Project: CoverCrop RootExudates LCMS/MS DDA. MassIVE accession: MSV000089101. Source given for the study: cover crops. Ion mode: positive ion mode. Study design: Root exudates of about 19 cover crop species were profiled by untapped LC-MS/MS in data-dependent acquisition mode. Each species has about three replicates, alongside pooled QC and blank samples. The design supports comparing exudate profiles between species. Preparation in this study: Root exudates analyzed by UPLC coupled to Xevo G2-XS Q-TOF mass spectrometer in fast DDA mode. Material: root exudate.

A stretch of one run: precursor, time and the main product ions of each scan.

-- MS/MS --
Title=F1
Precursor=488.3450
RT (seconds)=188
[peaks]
{114.096, 3}
{130.159, 100}
{131.118, 4}
{131.159, 6}
{131.167, 7}
{190.080, 3}
{199.102, 3}
{227.155, 4}
{239.183, 2}
{265.037, 5}
{292.054, 3}
{292.160, 3}
{301.166, 3}
{309.181, 4}
{323.192, 3}
{327.194, 3}
{371.095, 3}
{471.231, 4}

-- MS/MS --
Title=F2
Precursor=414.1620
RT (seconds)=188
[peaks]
{86.095, 9}
{104.107, 54}
{130.159, 16}
{158.093, 8}
{174.087, 11}
{184.068, 72}
{184.078, 100}
{195.114, 8}
{204.037, 11}
{224.139, 10}
{276.166, 8}
{310.157, 8}
{337.072, 8}
{340.148, 11}
{352.045, 8}
{353.272, 9}
{396.188, 23}
{414.163, 10}

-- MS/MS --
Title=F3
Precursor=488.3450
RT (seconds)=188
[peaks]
{73.043, 3}
{127.040, 3}
{130.159, 100}
{131.165, 5}
{187.093, 5}
{203.123, 2}
{242.086, 3}
{243.133, 4}
{245.066, 3}
{283.075, 4}
{302.943, 4}
{309.183, 5}
{341.218, 3}
{375.781, 4}
{431.284, 3}
{444.103, 3}
{470.196, 4}
{471.175, 3}

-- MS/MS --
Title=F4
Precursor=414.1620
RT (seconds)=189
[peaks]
{104.109, 33}
{104.115, 13}
{105.120, 6}
{114.091, 14}
{126.095, 7}
{131.167, 10}
{151.084, 8}
{184.077, 100}
{185.075, 15}
{231.127, 10}
{240.174, 6}
{258.116, 8}
{258.176, 6}
{258.214, 6}
{270.234, 8}
{316.018, 7}
{396.171, 13}
{397.295, 9}

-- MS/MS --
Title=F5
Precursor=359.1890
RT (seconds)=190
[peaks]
{105.070, 19}
{114.092, 100}
{115.093, 20}
{123.079, 10}
{123.087, 10}
{131.119, 48}
{133.065, 20}
{151.077, 24}
{157.098, 10}
{161.064, 11}
{165.088, 8}
{193.090, 7}
{250.144, 7}
{267.174, 9}
{268.161, 7}
{291.169, 19}
{309.180, 11}
{323.203, 5}

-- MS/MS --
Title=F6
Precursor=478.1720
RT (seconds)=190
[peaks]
{87.107, 26}
{168.106, 24}
{218.070, 27}
{257.106, 44}
{265.099, 44}
{298.071, 32}
{327.038, 41}
{328.186, 28}
{381.204, 34}
{387.160, 29}
{389.158, 25}
{398.197, 27}
{415.055, 24}
{419.210, 31}
{435.086, 29}
{450.190, 40}
{461.241, 26}
{478.169, 100}

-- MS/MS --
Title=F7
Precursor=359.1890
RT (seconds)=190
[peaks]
{105.071, 32}
{114.092, 100}
{115.087, 10}
{115.096, 11}
{123.086, 13}
{131.118, 41}
{133.062, 9}
{133.071, 9}
{151.076, 28}
{157.099, 10}
{161.062, 15}
{165.091, 9}
{228.159, 6}
{250.148, 12}
{267.181, 7}
{291.165, 10}
{291.177, 6}
{309.182, 19}

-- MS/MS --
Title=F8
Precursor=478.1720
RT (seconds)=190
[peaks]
{116.112, 43}
{127.048, 59}
{153.057, 66}
{163.055, 50}
{177.043, 41}
{182.124, 45}
{217.056, 47}
{252.144, 50}
{297.990, 58}
{303.142, 100}
{313.929, 42}
{337.117, 55}
{344.979, 39}
{373.173, 71}
{405.112, 59}
{405.182, 38}
{460.161, 53}
{461.274, 41}

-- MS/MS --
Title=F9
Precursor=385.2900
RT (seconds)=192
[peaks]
{100.115, 20}
{114.092, 100}
{115.074, 21}
{142.120, 20}
{142.125, 27}
{142.132, 18}
{188.132, 30}
{207.114, 20}
{213.190, 34}
{213.206, 18}
{227.179, 25}
{227.191, 21}
{228.162, 26}
{230.226, 58}
{240.066, 25}
{269.193, 17}
{272.232, 24}
{367.304, 25}

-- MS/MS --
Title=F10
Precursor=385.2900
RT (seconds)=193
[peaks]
{70.072, 29}
{100.117, 27}
{114.092, 100}
{131.138, 15}
{142.121, 24}
{142.131, 16}
{159.013, 18}
{164.080, 17}
{199.056, 16}
{213.195, 70}
{230.222, 49}
{294.225, 16}
{309.259, 21}
{325.291, 20}
{326.286, 22}
{367.302, 18}
{367.316, 36}
{368.323, 22}

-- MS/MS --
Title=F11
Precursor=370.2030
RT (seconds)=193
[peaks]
{112.076, 35}
{113.064, 19}
{114.091, 83}
{128.073, 26}
{131.121, 24}
{142.090, 20}
{150.134, 22}
{162.056, 53}
{187.150, 21}
{204.106, 34}
{210.147, 89}
{210.158, 56}
{226.142, 45}
{239.132, 21}
{240.132, 38}
{266.132, 32}
{354.282, 22}
{370.201, 100}

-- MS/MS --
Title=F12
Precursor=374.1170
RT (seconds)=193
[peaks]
{72.084, 10}
{117.030, 10}
{150.055, 10}
{164.113, 12}
{177.056, 100}
{178.053, 20}
{179.097, 10}
{225.197, 11}
{247.053, 8}
{256.155, 9}
{262.183, 10}
{266.144, 9}
{278.132, 16}
{297.193, 11}
{301.084, 13}
{328.075, 10}
{330.170, 8}
{356.200, 17}

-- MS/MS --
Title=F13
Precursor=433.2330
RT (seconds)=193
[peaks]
{82.036, 15}
{84.086, 25}
{87.100, 15}
{97.070, 15}
{107.055, 17}
{131.057, 100}
{156.150, 20}
{221.049, 16}
{250.124, 43}
{254.087, 22}
{259.098, 15}
{303.230, 29}
{370.193, 17}
{372.186, 40}
{390.041, 18}
{390.246, 16}
{390.257, 24}
{398.129, 23}

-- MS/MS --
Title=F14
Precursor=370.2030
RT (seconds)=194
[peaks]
{100.114, 28}
{105.070, 19}
{112.078, 30}
{114.088, 50}
{114.093, 100}
{136.076, 37}
{162.055, 32}
{162.064, 21}
{165.058, 29}
{208.062, 55}
{210.150, 98}
{226.142, 60}
{240.120, 54}
{241.194, 26}
{258.220, 26}
{266.123, 24}
{354.246, 22}
{370.203, 99}

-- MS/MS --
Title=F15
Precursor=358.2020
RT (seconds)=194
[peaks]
{100.074, 52}
{100.080, 59}
{100.114, 25}
{114.091, 100}
{114.100, 29}
{131.122, 24}
{148.133, 26}
{183.117, 15}
{195.113, 17}
{196.176, 25}
{198.051, 15}
{209.163, 21}
{210.149, 22}
{214.144, 21}
{226.062, 13}
{226.072, 19}
{228.154, 19}
{276.130, 13}

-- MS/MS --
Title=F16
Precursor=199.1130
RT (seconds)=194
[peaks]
{58.071, 18}
{72.079, 13}
{72.994, 20}
{91.052, 13}
{93.036, 12}
{116.927, 13}
{117.070, 13}
{117.941, 30}
{127.051, 19}
{135.079, 13}
{154.066, 100}
{157.088, 39}
{158.096, 20}
{181.067, 16}
{181.074, 54}
{181.086, 22}
{182.082, 19}
{182.107, 14}

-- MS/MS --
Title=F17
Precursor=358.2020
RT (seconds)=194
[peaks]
{100.078, 100}
{100.111, 25}
{103.039, 18}
{114.089, 60}
{114.096, 78}
{137.056, 19}
{178.051, 20}
{213.200, 18}
{214.143, 29}
{215.152, 20}
{224.130, 16}
{227.180, 24}
{231.102, 14}
{252.100, 14}
{277.073, 13}
{295.251, 21}
{298.119, 13}
{331.171, 13}

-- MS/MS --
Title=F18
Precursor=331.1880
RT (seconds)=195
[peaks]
{101.074, 46}
{120.084, 87}
{135.081, 49}
{152.116, 49}
{185.053, 45}
{193.992, 100}
{214.093, 46}
{222.179, 65}
{229.070, 54}
{231.979, 45}
{255.138, 54}
{266.180, 61}
{270.175, 55}
{271.110, 46}
{271.205, 52}
{313.160, 64}
{313.190, 46}
{313.242, 79}

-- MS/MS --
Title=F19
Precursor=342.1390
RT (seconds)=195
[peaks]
{114.089, 52}
{125.101, 32}
{133.093, 27}
{134.060, 29}
{171.923, 44}
{172.077, 29}
{214.041, 28}
{217.082, 28}
{217.094, 27}
{219.073, 27}
{220.080, 65}
{238.090, 100}
{239.091, 30}
{254.123, 35}
{255.100, 29}
{256.105, 61}
{261.114, 50}
{328.159, 46}

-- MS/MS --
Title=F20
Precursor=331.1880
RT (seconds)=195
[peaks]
{86.093, 22}
{98.101, 21}
{110.039, 21}
{138.059, 37}
{143.030, 21}
{177.960, 21}
{179.045, 22}
{193.991, 46}
{217.052, 20}
{248.167, 21}
{249.063, 27}
{253.098, 27}
{265.176, 25}
{266.185, 46}
{313.196, 100}
{313.213, 35}
{314.107, 22}
{314.192, 49}

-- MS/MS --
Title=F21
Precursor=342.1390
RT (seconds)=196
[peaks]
{70.070, 44}
{99.037, 51}
{112.113, 37}
{114.089, 65}
{114.097, 100}
{177.140, 39}
{197.119, 39}
{214.147, 38}
{220.080, 38}
{224.109, 58}
{228.139, 36}
{230.167, 48}
{238.077, 65}
{238.090, 79}
{273.140, 45}
{297.127, 68}
{300.157, 39}
{324.164, 42}

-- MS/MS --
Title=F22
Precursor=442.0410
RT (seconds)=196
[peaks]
{182.997, 15}
{201.012, 8}
{234.013, 28}
{276.019, 100}
{276.043, 7}
{288.038, 15}
{299.201, 10}
{302.030, 7}
{327.188, 12}
{336.037, 10}
{343.302, 15}
{354.247, 7}
{378.044, 25}
{378.063, 34}
{389.247, 12}
{390.229, 10}
{407.278, 15}
{425.317, 12}

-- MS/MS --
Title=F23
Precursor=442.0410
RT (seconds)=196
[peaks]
{99.047, 7}
{201.010, 6}
{210.144, 13}
{218.012, 6}
{234.008, 25}
{235.145, 6}
{236.935, 6}
{276.017, 100}
{277.018, 7}
{300.175, 6}
{302.038, 11}
{306.031, 6}
{343.298, 7}
{343.315, 10}
{378.049, 41}
{379.047, 8}
{425.307, 8}
{425.320, 8}

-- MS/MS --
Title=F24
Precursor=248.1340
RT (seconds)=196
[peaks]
{119.095, 11}
{120.083, 11}
{130.077, 11}
{142.085, 24}
{144.055, 8}
{145.075, 4}
{148.079, 12}
{157.113, 9}
{160.110, 4}
{163.044, 4}
{164.113, 5}
{166.086, 100}
{169.068, 5}
{172.073, 4}
{176.070, 11}
{201.095, 13}
{216.126, 6}
{234.022, 4}

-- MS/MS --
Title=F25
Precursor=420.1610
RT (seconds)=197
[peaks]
{73.032, 8}
{85.033, 6}
{91.054, 5}
{91.063, 11}
{145.058, 6}
{151.076, 6}
{185.046, 14}
{218.039, 6}
{231.127, 9}
{255.102, 5}
{296.077, 6}
{297.014, 7}
{297.115, 6}
{342.954, 6}
{345.734, 14}
{380.096, 100}
{403.212, 6}
{404.110, 9}

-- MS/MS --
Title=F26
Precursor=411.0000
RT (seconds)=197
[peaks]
{113.074, 10}
{114.094, 10}
{127.078, 33}
{128.076, 9}
{161.104, 9}
{171.105, 11}
{192.135, 9}
{203.053, 16}
{203.118, 15}
{228.160, 100}
{228.175, 26}
{254.103, 12}
{281.148, 11}
{283.206, 15}
{296.135, 9}
{343.115, 10}
{393.261, 10}
{394.206, 11}

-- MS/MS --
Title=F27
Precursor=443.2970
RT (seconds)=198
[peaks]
{185.096, 20}
{209.159, 27}
{227.175, 17}
{238.953, 24}
{246.210, 19}
{263.024, 17}
{265.098, 17}
{271.091, 19}
{300.187, 17}
{301.126, 17}
{326.275, 17}
{326.287, 16}
{343.306, 100}
{343.317, 33}
{344.310, 53}
{402.160, 18}
{425.312, 27}
{426.309, 24}

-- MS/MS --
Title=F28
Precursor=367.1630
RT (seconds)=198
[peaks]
{80.047, 61}
{99.046, 61}
{156.023, 58}
{192.990, 73}
{223.107, 61}
{229.091, 64}
{246.081, 67}
{253.148, 67}
{264.168, 68}
{267.102, 91}
{268.143, 86}
{285.139, 92}
{288.156, 65}
{296.200, 100}
{304.193, 52}
{322.803, 58}
{349.160, 53}
{350.159, 70}

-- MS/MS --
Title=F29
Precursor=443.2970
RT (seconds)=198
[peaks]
{100.114, 38}
{100.119, 18}
{111.051, 17}
{168.077, 12}
{177.072, 18}
{182.083, 12}
{183.131, 17}
{209.160, 12}
{213.194, 11}
{235.154, 12}
{236.949, 15}
{308.191, 12}
{309.186, 12}
{326.176, 12}
{343.303, 100}
{372.217, 13}
{426.211, 18}
{426.231, 14}

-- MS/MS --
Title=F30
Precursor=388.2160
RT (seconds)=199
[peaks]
{89.066, 100}
{97.063, 54}
{114.091, 57}
{118.093, 60}
{123.087, 58}
{130.063, 84}
{139.090, 62}
{148.100, 61}
{158.078, 66}
{164.100, 56}
{165.091, 53}
{210.063, 60}
{225.069, 56}
{243.042, 56}
{272.127, 93}
{353.072, 58}
{370.028, 84}
{371.214, 57}

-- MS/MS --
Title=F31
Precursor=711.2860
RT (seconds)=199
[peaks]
{85.036, 9}
{215.124, 4}
{274.966, 4}
{297.133, 3}
{355.201, 100}
{355.213, 41}
{356.187, 6}
{356.212, 21}
{373.216, 14}
{486.118, 4}
{517.258, 24}
{518.254, 8}
{519.259, 4}
{531.242, 4}
{535.265, 10}
{536.256, 8}
{693.283, 27}
{694.278, 9}

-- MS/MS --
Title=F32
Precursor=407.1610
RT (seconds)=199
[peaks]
{100.111, 46}
{120.079, 54}
{150.053, 36}
{152.992, 38}
{159.096, 36}
{211.131, 37}
{220.056, 31}
{233.170, 32}
{238.155, 41}
{272.096, 50}
{289.189, 65}
{349.178, 39}
{349.190, 100}
{359.366, 42}
{363.187, 54}
{389.095, 34}
{389.235, 65}
{390.235, 83}

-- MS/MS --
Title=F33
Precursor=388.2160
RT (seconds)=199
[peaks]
{72.080, 19}
{89.062, 33}
{89.066, 19}
{114.092, 100}
{131.094, 20}
{138.068, 19}
{149.027, 23}
{152.075, 19}
{192.149, 26}
{215.056, 22}
{226.159, 22}
{240.075, 28}
{267.150, 18}
{285.139, 18}
{312.720, 20}
{327.167, 21}
{370.184, 36}
{371.091, 20}

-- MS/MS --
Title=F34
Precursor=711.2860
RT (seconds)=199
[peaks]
{127.041, 4}
{184.062, 3}
{219.075, 3}
{355.205, 100}
{356.207, 10}
{373.210, 6}
{424.014, 4}
{447.178, 8}
{457.731, 7}
{491.273, 5}
{517.266, 12}
{518.268, 4}
{535.267, 18}
{610.750, 3}
{651.270, 4}
{693.297, 15}
{694.271, 4}
{711.280, 20}

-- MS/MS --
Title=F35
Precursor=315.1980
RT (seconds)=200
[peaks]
{97.031, 46}
{98.102, 100}
{112.109, 66}
{112.115, 94}
{117.072, 42}
{149.026, 44}
{159.103, 43}
{163.111, 47}
{165.059, 56}
{173.027, 46}
{179.080, 43}
{181.060, 45}
{214.113, 46}
{258.064, 54}
{270.105, 51}
{297.222, 48}
{298.176, 46}
{299.184, 49}

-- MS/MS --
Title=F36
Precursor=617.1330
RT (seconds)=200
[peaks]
{248.087, 8}
{312.227, 7}
{377.078, 8}
{407.082, 9}
{444.749, 9}
{474.048, 8}
{479.084, 16}
{488.726, 7}
{493.138, 12}
{497.105, 32}
{510.770, 10}
{543.158, 7}
{563.122, 11}
{564.121, 7}
{570.998, 10}
{581.145, 8}
{599.135, 100}
{600.146, 52}

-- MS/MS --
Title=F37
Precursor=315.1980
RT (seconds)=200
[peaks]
{91.052, 44}
{97.070, 40}
{100.020, 33}
{111.055, 35}
{112.116, 100}
{135.115, 41}
{157.059, 37}
{173.026, 41}
{181.126, 73}
{189.002, 74}
{226.071, 33}
{238.108, 53}
{270.168, 40}
{288.176, 46}
{297.217, 33}
{298.186, 76}
{299.190, 34}
{299.211, 41}

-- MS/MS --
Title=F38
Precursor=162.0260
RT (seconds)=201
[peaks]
{77.036, 3}
{89.036, 13}
{91.056, 8}
{103.053, 3}
{107.054, 20}
{115.057, 4}
{116.049, 14}
{117.024, 3}
{117.051, 3}
{117.061, 7}
{121.111, 5}
{132.070, 4}
{133.054, 3}
{134.096, 7}
{134.104, 4}
{144.045, 100}
{145.042, 12}
{146.101, 10}

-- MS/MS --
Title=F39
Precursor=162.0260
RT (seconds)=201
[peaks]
{89.043, 37}
{91.051, 10}
{107.048, 15}
{115.056, 9}
{116.051, 31}
{117.031, 8}
{117.050, 5}
{118.066, 10}
{118.071, 8}
{119.045, 5}
{120.045, 6}
{120.083, 17}
{132.083, 9}
{134.103, 8}
{144.043, 100}
{145.040, 5}
{145.046, 12}
{145.059, 20}

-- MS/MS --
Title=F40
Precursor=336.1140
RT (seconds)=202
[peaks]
{113.109, 7}
{131.085, 13}
{131.093, 7}
{144.055, 7}
{169.069, 9}
{186.056, 8}
{187.073, 46}
{187.083, 18}
{192.110, 7}
{205.085, 100}
{205.099, 15}
{215.113, 12}
{225.097, 8}
{227.108, 9}
{229.089, 7}
{230.160, 7}
{246.042, 13}
{248.954, 8}

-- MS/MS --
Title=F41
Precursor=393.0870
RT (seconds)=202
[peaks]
{110.065, 67}
{124.113, 63}
{136.046, 74}
{159.037, 63}
{161.124, 57}
{237.099, 93}
{238.161, 70}
{246.150, 81}
{263.104, 76}
{297.069, 76}
{302.211, 94}
{304.095, 63}
{312.179, 70}
{313.269, 81}
{340.201, 63}
{359.267, 100}
{375.154, 89}
{377.219, 67}

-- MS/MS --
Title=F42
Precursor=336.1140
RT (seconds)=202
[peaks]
{86.070, 14}
{121.103, 17}
{183.155, 15}
{187.075, 100}
{187.086, 18}
{190.127, 12}
{197.097, 13}
{205.086, 97}
{206.094, 12}
{207.066, 17}
{215.112, 15}
{223.108, 30}
{243.102, 16}
{247.064, 14}
{274.057, 13}
{276.209, 18}
{278.053, 12}
{319.123, 23}

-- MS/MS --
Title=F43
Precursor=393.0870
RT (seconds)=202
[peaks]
{118.087, 49}
{119.093, 57}
{201.052, 60}
{215.070, 67}
{226.965, 47}
{235.117, 71}
{245.086, 71}
{289.138, 49}
{290.101, 85}
{294.160, 80}
{301.138, 57}
{304.094, 63}
{311.102, 59}
{312.179, 47}
{348.219, 66}
{357.159, 54}
{375.244, 59}
{376.228, 100}

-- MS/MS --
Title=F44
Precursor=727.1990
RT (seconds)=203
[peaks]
{109.026, 37}
{141.020, 13}
{242.058, 8}
{312.102, 8}
{371.091, 15}
{385.099, 9}
{497.104, 11}
{498.112, 10}
{515.121, 100}
{515.144, 20}
{515.166, 9}
{516.117, 9}
{529.133, 9}
{547.147, 97}
{565.184, 8}
{620.382, 9}
{691.376, 9}
{711.238, 9}

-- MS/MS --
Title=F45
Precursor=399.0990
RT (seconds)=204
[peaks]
{84.083, 7}
{99.038, 4}
{124.081, 5}
{143.036, 5}
{186.078, 4}
{187.113, 5}
{203.102, 4}
{218.085, 6}
{267.117, 6}
{281.134, 5}
{291.999, 5}
{302.167, 4}
{340.139, 18}
{341.119, 100}
{365.172, 6}
{381.233, 11}
{382.124, 6}
{382.211, 9}

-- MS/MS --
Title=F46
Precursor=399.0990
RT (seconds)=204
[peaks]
{100.111, 11}
{120.078, 11}
{147.079, 13}
{159.083, 13}
{183.071, 11}
{197.132, 11}
{197.178, 10}
{199.143, 13}
{216.109, 13}
{279.091, 12}
{293.147, 23}
{311.097, 11}
{316.130, 17}
{341.103, 13}
{341.126, 100}
{381.158, 12}
{382.126, 10}
{382.211, 25}

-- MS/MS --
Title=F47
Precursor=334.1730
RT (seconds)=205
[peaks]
{84.082, 7}
{204.014, 8}
{205.016, 6}
{228.102, 9}
{229.106, 31}
{232.186, 13}
{234.038, 7}
{235.120, 10}
{239.183, 10}
{242.117, 20}
{247.158, 13}
{257.130, 6}
{298.179, 100}
{298.211, 9}
{299.185, 12}
{316.190, 80}
{316.228, 11}
{317.108, 7}

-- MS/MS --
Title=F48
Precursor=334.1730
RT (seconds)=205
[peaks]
{79.056, 12}
{175.082, 10}
{176.113, 11}
{204.016, 13}
{207.078, 10}
{210.091, 9}
{216.103, 13}
{220.100, 14}
{229.114, 29}
{229.151, 11}
{242.120, 36}
{252.086, 9}
{257.138, 10}
{288.205, 10}
{298.182, 100}
{303.198, 10}
{316.196, 96}
{317.211, 11}

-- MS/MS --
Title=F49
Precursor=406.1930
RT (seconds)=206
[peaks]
{107.084, 48}
{112.081, 49}
{124.118, 65}
{140.076, 37}
{165.076, 85}
{242.079, 38}
{244.157, 41}
{248.113, 40}
{263.138, 100}
{265.085, 35}
{265.139, 44}
{273.179, 49}
{281.844, 43}
{324.253, 52}
{334.971, 36}
{342.161, 36}
{372.233, 50}
{389.246, 60}

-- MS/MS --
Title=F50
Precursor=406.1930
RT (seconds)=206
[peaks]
{96.090, 49}
{129.069, 55}
{147.123, 100}
{181.048, 58}
{192.110, 63}
{201.097, 78}
{221.189, 51}
{230.086, 48}
{242.127, 52}
{245.181, 55}
{262.100, 64}
{290.843, 59}
{347.066, 53}
{348.160, 47}
{363.176, 48}
{368.173, 53}
{371.285, 59}
{406.188, 93}

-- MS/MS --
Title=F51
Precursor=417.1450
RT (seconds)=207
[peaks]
{100.110, 77}
{115.047, 49}
{155.127, 73}
{187.077, 72}
{210.033, 48}
{215.090, 60}
{218.035, 44}
{225.093, 43}
{226.193, 45}
{229.103, 54}
{235.144, 65}
{255.116, 59}
{300.206, 54}
{311.151, 100}
{326.098, 59}
{334.211, 45}
{400.226, 66}
{417.148, 50}

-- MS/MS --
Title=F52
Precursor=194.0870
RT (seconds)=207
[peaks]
{93.063, 24}
{107.049, 100}
{107.055, 33}
{109.036, 19}
{123.086, 24}
{131.055, 26}
{134.062, 20}
{135.041, 86}
{135.093, 22}
{148.077, 28}
{164.075, 19}
{166.069, 21}
{167.074, 25}
{168.078, 27}
{177.068, 24}
{178.064, 26}
{179.078, 59}
{192.080, 70}

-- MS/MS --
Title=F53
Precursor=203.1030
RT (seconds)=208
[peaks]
{91.054, 53}
{101.952, 49}
{115.055, 100}
{120.048, 86}
{121.015, 85}
{129.057, 47}
{129.069, 36}
{135.084, 41}
{136.098, 33}
{144.078, 40}
{146.096, 32}
{155.051, 42}
{158.078, 33}
{159.089, 51}
{160.111, 78}
{161.106, 63}
{175.052, 33}
{176.060, 32}

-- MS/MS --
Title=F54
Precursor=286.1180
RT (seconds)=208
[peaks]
{72.047, 12}
{97.076, 12}
{99.017, 10}
{105.070, 17}
{107.046, 11}
{148.053, 10}
{156.047, 11}
{173.065, 15}
{173.074, 19}
{187.117, 18}
{195.104, 100}
{196.115, 12}
{228.103, 34}
{240.113, 22}
{240.173, 11}
{253.110, 43}
{267.033, 10}
{268.065, 17}

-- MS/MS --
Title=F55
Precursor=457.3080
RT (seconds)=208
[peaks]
{120.085, 37}
{127.046, 71}
{128.069, 35}
{134.095, 35}
{195.128, 45}
{200.136, 61}
{213.119, 100}
{224.127, 41}
{227.174, 80}
{231.173, 31}
{264.061, 50}
{308.232, 32}
{313.213, 56}
{344.254, 68}
{393.119, 33}
{439.185, 52}
{439.333, 33}
{440.348, 45}

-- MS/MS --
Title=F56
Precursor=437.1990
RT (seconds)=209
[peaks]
{86.064, 36}
{126.061, 34}
{150.970, 41}
{183.060, 44}
{201.008, 48}
{218.072, 37}
{230.122, 62}
{238.208, 42}
{254.213, 88}
{275.090, 68}
{285.066, 96}
{294.195, 32}
{337.086, 53}
{393.218, 52}
{397.097, 84}
{397.115, 38}
{419.244, 42}
{437.205, 100}

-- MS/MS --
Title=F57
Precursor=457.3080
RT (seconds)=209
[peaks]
{114.087, 61}
{114.095, 100}
{120.087, 34}
{200.129, 88}
{218.165, 33}
{227.183, 64}
{228.170, 47}
{240.143, 32}
{241.158, 74}
{242.127, 30}
{311.074, 39}
{317.695, 45}
{338.914, 45}
{344.271, 36}
{392.196, 87}
{404.221, 31}
{439.292, 35}
{457.314, 42}

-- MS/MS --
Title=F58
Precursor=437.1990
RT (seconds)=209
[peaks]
{196.116, 38}
{213.054, 38}
{215.073, 40}
{253.012, 42}
{258.032, 52}
{277.917, 56}
{281.187, 52}
{286.058, 53}
{291.101, 44}
{293.145, 83}
{303.174, 41}
{317.160, 37}
{322.177, 47}
{325.046, 41}
{373.086, 100}
{394.233, 88}
{397.110, 57}
{423.293, 60}

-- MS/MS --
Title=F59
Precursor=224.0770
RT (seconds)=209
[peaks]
{93.974, 3}
{101.950, 18}
{110.060, 3}
{124.897, 8}
{126.053, 3}
{136.061, 4}
{137.099, 10}
{137.965, 5}
{167.088, 4}
{174.070, 4}
{178.062, 8}
{180.083, 6}
{192.082, 39}
{193.089, 100}
{194.092, 10}
{194.099, 23}
{206.098, 12}
{207.149, 6}

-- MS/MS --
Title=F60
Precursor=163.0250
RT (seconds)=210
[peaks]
{82.012, 15}
{105.072, 15}
{106.064, 64}
{109.007, 17}
{111.016, 17}
{118.025, 21}
{118.034, 22}
{121.087, 21}
{122.071, 20}
{127.055, 19}
{132.076, 27}
{133.058, 36}
{133.080, 24}
{137.044, 100}
{145.042, 17}
{146.031, 23}
{147.078, 16}
{147.095, 15}

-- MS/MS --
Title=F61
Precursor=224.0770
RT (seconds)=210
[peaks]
{79.054, 6}
{96.944, 13}
{97.944, 8}
{97.964, 5}
{97.970, 6}
{97.977, 8}
{101.954, 17}
{116.121, 10}
{124.897, 9}
{137.097, 8}
{150.132, 7}
{167.074, 7}
{181.083, 5}
{192.080, 41}
{193.089, 100}
{194.098, 31}
{207.151, 10}
{208.085, 5}

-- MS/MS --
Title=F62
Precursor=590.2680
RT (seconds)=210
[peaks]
{72.081, 3}
{95.042, 2}
{109.034, 3}
{159.096, 4}
{217.058, 2}
{243.084, 2}
{246.081, 2}
{312.196, 100}
{313.199, 24}
{346.081, 2}
{356.132, 23}
{389.158, 3}
{410.463, 2}
{435.788, 4}
{438.077, 2}
{450.208, 3}
{569.063, 2}

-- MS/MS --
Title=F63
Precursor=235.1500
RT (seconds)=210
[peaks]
{86.097, 100}
{107.048, 8}
{108.060, 14}
{112.055, 12}
{114.092, 4}
{117.071, 3}
{131.054, 5}
{133.045, 4}
{134.061, 8}
{135.063, 11}
{136.033, 4}
{136.061, 4}
{154.085, 4}
{173.115, 6}
{176.110, 5}
{187.139, 4}
{191.076, 5}
{193.089, 4}

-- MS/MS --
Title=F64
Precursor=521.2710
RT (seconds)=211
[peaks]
{85.036, 35}
{115.092, 22}
{130.124, 20}
{157.112, 18}
{183.153, 24}
{215.105, 27}
{306.176, 37}
{325.170, 16}
{337.107, 33}
{338.034, 27}
{351.682, 16}
{365.070, 16}
{397.255, 26}
{401.137, 21}
{416.170, 17}
{482.657, 16}
{503.283, 100}
{504.285, 30}

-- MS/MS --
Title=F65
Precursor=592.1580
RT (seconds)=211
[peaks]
{103.044, 11}
{133.086, 11}
{225.144, 8}
{232.106, 7}
{263.122, 10}
{305.140, 6}
{356.115, 61}
{356.134, 100}
{357.123, 16}
{387.126, 7}
{407.173, 12}
{429.099, 8}
{471.247, 12}
{495.161, 9}
{538.883, 9}
{575.323, 8}
{577.223, 7}
{592.155, 9}

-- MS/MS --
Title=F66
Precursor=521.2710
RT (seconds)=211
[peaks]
{86.077, 27}
{157.109, 70}
{199.179, 34}
{238.136, 36}
{270.171, 61}
{275.070, 37}
{283.116, 91}
{285.129, 34}
{307.101, 46}
{345.216, 30}
{347.123, 49}
{370.014, 28}
{423.254, 32}
{426.123, 27}
{463.134, 33}
{476.103, 31}
{503.261, 75}
{503.283, 100}

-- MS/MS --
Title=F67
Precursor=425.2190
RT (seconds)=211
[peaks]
{87.054, 5}
{114.090, 8}
{130.047, 12}
{130.056, 9}
{148.125, 6}
{189.022, 4}
{217.080, 4}
{230.224, 4}
{294.153, 5}
{296.201, 100}
{297.198, 14}
{297.210, 7}
{335.216, 4}
{351.268, 9}
{382.148, 4}
{383.141, 7}
{408.212, 11}
{408.231, 26}

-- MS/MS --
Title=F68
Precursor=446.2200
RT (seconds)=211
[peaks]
{89.058, 49}
{103.040, 47}
{103.047, 44}
{110.078, 54}
{145.057, 62}
{164.930, 58}
{170.086, 52}
{175.101, 46}
{176.129, 36}
{272.103, 60}
{300.094, 33}
{345.154, 45}
{371.037, 34}
{375.270, 100}
{389.065, 34}
{389.180, 84}
{389.194, 91}
{393.280, 69}

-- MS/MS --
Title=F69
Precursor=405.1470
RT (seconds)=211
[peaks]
{100.120, 52}
{119.055, 34}
{128.074, 33}
{152.049, 40}
{156.107, 25}
{164.120, 28}
{205.121, 37}
{236.104, 30}
{273.125, 35}
{284.105, 31}
{299.166, 35}
{307.115, 28}
{316.108, 26}
{319.115, 28}
{326.191, 100}
{337.174, 29}
{344.216, 34}
{362.205, 29}

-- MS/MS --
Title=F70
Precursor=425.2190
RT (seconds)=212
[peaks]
{114.091, 7}
{117.140, 8}
{130.047, 18}
{153.100, 4}
{162.072, 5}
{213.200, 8}
{293.144, 6}
{296.202, 100}
{297.200, 19}
{297.212, 9}
{309.200, 8}
{326.181, 5}
{327.020, 4}
{337.157, 6}
{407.194, 6}
{407.325, 5}
{408.201, 7}
{408.220, 13}

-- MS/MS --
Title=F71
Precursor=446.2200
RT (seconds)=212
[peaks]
{89.059, 45}
{104.052, 40}
{114.097, 57}
{127.078, 62}
{182.125, 65}
{248.159, 45}
{269.103, 45}
{284.177, 100}
{286.079, 41}
{298.045, 41}
{324.143, 45}
{336.074, 49}
{346.218, 50}
{375.278, 41}
{384.252, 44}
{411.296, 56}
{428.316, 55}
{429.194, 65}

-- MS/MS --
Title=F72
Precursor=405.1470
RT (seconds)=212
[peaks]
{114.097, 100}
{139.108, 42}
{141.091, 55}
{145.099, 43}
{150.061, 46}
{166.085, 39}
{176.042, 45}
{211.148, 78}
{223.111, 43}
{258.089, 43}
{262.148, 50}
{268.130, 40}
{277.034, 53}
{302.142, 62}
{307.225, 40}
{322.081, 56}
{329.085, 58}
{390.136, 40}

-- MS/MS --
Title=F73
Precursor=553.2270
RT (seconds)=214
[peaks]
{178.063, 73}
{179.109, 64}
{194.119, 50}
{201.149, 50}
{204.108, 48}
{215.111, 59}
{285.117, 98}
{296.162, 66}
{357.074, 59}
{357.085, 48}
{357.105, 48}
{374.177, 50}
{433.086, 50}
{464.963, 48}
{494.352, 100}
{502.094, 54}
{508.183, 89}
{523.308, 54}

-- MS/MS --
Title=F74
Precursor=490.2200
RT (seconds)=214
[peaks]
{72.085, 21}
{158.109, 29}
{184.137, 27}
{205.044, 100}
{243.106, 23}
{261.175, 24}
{266.079, 27}
{299.057, 20}
{310.179, 22}
{328.193, 48}
{329.216, 22}
{362.153, 20}
{374.011, 31}
{388.139, 26}
{408.222, 23}
{446.218, 83}
{447.228, 26}
{462.244, 24}
